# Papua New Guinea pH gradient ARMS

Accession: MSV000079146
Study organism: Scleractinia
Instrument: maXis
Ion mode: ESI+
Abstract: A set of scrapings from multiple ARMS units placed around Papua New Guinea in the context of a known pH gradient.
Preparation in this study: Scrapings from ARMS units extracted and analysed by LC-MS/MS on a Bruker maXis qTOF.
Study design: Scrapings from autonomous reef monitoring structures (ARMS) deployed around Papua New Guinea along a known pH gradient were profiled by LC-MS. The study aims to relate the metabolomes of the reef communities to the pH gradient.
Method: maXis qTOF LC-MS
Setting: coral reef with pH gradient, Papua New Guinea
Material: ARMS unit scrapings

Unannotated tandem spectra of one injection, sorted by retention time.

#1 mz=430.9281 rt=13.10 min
91.019   12 / 159.035   100 / 160.038   3 / 177.053   5 / 196.943   3 / 205.168   2 / 227.053   33 / 227.092   3 / 228.059   3 / 229.061   3 / 229.797   2 / 234.160   4 / 235.148   2 / 319.320   3 / 331.080   3 / 345.338   2 / 362.409   3 / 390.377   2

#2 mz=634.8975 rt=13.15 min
159.028   17 / 227.045   100 / 228.047   3 / 229.045   2 / 295.059   5 / 363.075   14 / 431.092   6

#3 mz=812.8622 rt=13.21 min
158.959   37 / 174.932   36 / 200.954   35 / 226.949   100 / 242.921   40 / 336.920   77 / 352.901   16 / 362.916   48 / 404.911   45 / 430.914   24 / 472.904   47 / 498.901   21 / 540.895   22 / 582.861   16 / 583.897   16 / 634.875   21 / 702.859   18 / 718.827   22

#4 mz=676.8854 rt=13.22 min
158.980   20 / 200.971   55 / 226.976   100 / 242.950   22 / 306.929   16 / 321.217   17 / 336.967   85 / 338.970   21 / 362.968   22 / 378.960   18 / 404.964   78 / 430.965   44 / 442.941   16 / 470.900   15 / 472.961   22 / 498.951   15 / 540.955   27 / 650.939   19

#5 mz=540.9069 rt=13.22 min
106.965   10 / 158.978   39 / 197.992   7 / 200.974   100 / 201.979   9 / 226.974   51 / 238.935   8 / 243.965   8 / 248.985   9 / 265.201   10 / 268.912   7 / 306.928   7 / 336.965   22 / 350.932   8 / 372.956   7 / 378.956   14 / 471.825   10 / 538.343   7

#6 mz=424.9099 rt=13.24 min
90.990   9 / 152.963   9 / 158.983   25 / 214.938   20 / 216.949   12 / 220.833   11 / 220.960   100 / 221.966   12 / 222.935   17 / 222.974   16 / 226.968   10 / 232.960   17 / 238.982   10 / 261.172   10 / 288.962   30 / 292.913   12 / 312.883   14 / 360.188   10

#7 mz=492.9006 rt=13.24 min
90.989   7 / 140.976   7 / 158.982   13 / 194.955   9 / 198.913   8 / 200.975   10 / 220.960   100 / 221.965   10 / 224.946   8 / 226.977   8 / 238.976   5 / 288.954   74 / 289.943   6 / 290.961   10 / 305.203   9 / 318.858   6 / 330.943   8 / 491.339   10

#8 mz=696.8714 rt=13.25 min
107.983   6 / 158.982   15 / 160.946   5 / 220.955   5 / 226.976   30 / 288.955   100 / 289.960   12 / 290.950   7 / 336.953   5 / 356.953   11 / 357.952   5 / 362.996   4 / 398.932   8 / 404.970   4 / 424.945   19 / 466.942   5 / 471.313   4 / 528.925   7

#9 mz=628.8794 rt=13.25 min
90.988   4 / 158.984   5 / 220.961   18 / 226.980   17 / 244.970   5 / 274.962   5 / 288.955   100 / 294.968   5 / 330.954   4 / 350.933   8 / 356.952   7 / 357.956   5 / 362.976   7 / 378.947   5 / 424.955   7 / 466.933   5 / 486.916   6 / 556.934   6

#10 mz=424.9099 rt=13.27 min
90.973   14 / 90.996   17 / 142.053   11 / 158.970   14 / 204.879   15 / 214.919   16 / 216.927   16 / 218.952   9 / 220.933   100 / 226.951   10 / 232.924   15 / 250.945   13 / 256.902   11 / 288.921   18 / 290.930   14 / 338.856   12 / 344.898   13 / 422.822   10

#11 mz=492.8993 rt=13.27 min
158.964   20 / 206.929   11 / 214.918   10 / 220.934   100 / 222.942   12 / 223.936   10 / 226.950   25 / 238.951   12 / 242.927   11 / 254.931   12 / 282.908   12 / 287.799   11 / 288.922   69 / 290.917   11 / 330.907   11 / 345.249   12 / 394.882   12 / 466.806   11

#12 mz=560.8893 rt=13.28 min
90.976   11 / 158.959   16 / 215.908   12 / 220.933   76 / 226.950   18 / 242.936   10 / 278.908   11 / 288.923   100 / 289.929   18 / 290.927   10 / 292.909   9 / 300.920   9 / 350.897   10 / 362.928   9 / 380.897   9 / 416.864   9 / 418.894   11 / 420.868   9

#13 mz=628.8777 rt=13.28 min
158.967   11 / 220.938   13 / 226.952   15 / 246.939   8 / 288.923   100 / 289.924   15 / 307.889   7 / 356.901   11 / 424.889   13 / 440.878   9 / 470.857   9 / 475.858   9 / 486.867   13 / 489.817   8 / 496.841   7 / 532.789   7 / 576.870   9 / 578.812   10

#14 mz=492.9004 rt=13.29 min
131.091   13 / 158.963   22 / 158.983   12 / 173.077   18 / 174.935   14 / 203.907   14 / 214.908   13 / 220.931   100 / 232.927   12 / 238.958   19 / 257.899   16 / 271.894   12 / 288.919   46 / 304.912   11 / 310.880   11 / 312.922   12 / 396.823   12 / 402.860   14

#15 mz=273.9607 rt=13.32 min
111.913   14 / 114.923   16 / 118.929   12 / 140.921   17 / 158.925   100 / 170.928   11 / 170.949   13 / 176.937   27 / 178.887   15 / 178.999   14 / 194.947   31 / 204.935   13 / 212.911   12 / 212.947   13 / 233.907   12 / 245.831   14 / 250.927   13 / 260.132   14
